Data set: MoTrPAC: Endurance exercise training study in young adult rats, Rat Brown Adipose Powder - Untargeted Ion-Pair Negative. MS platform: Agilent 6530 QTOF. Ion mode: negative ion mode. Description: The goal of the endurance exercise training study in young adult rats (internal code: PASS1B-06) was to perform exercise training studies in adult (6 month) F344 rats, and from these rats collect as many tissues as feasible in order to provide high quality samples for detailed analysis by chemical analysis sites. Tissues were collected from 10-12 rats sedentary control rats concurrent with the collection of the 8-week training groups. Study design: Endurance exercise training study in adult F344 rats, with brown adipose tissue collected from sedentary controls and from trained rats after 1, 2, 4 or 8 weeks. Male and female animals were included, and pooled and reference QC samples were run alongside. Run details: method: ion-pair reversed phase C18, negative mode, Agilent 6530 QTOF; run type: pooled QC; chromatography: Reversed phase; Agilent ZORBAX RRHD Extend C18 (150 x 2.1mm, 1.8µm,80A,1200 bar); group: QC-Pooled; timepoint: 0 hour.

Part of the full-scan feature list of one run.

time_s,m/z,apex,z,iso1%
852,1112.999,3.5e3,-,-
852,1142.998,3.5e3,-,-
852,1120.995,3.4e3,-,-
852,1191.000,3.3e3,-,-
852,1016.251,3.3e3,-,-
852,1166.994,3.3e3,-,-
852,1054.993,3.2e3,-,-
852,1090.996,3.1e3,-,-
852,1052.990,2.8e3,-,-
852,1010.992,2.6e3,-,-
852,402.276,2.3e3,-,-
853,1135.008,3.1e3,-,-
853,1126.999,2.9e3,-,-
853,1057.009,2.8e3,-,-
853,1095.008,2.8e3,-,-
853,978.990,2.6e3,-,-
853,1041.003,2.6e3,-,-
853,1030.012,2.5e3,-,-
853,1019.001,2.5e3,1,98
853,1056.022,2.3e3,-,-
853,974.999,2.3e3,-,-
854,283.123,5.2e3,-,-
854,1122.974,4.4e3,-,-
854,868.022,4.0e3,-,-
854,1152.997,3.7e3,-,-
854,1193.000,3.7e3,-,-
854,1138.997,3.5e3,-,-
854,1170.003,3.4e3,1,106
854,1130.990,3.4e3,-,-
854,1163.003,3.3e3,-,-
854,1058.986,3.2e3,-,-
854,1003.997,3.2e3,-,-
854,1092.995,3.1e3,-,-
854,1010.002,2.8e3,-,-
854,1002.992,2.4e3,-,-
854,1030.994,2.4e3,-,-
854,1043.006,2.4e3,-,-
854,511.228,2.3e3,-,-
854,573.283,2.3e3,-,-
854,485.259,2.0e3,-,-
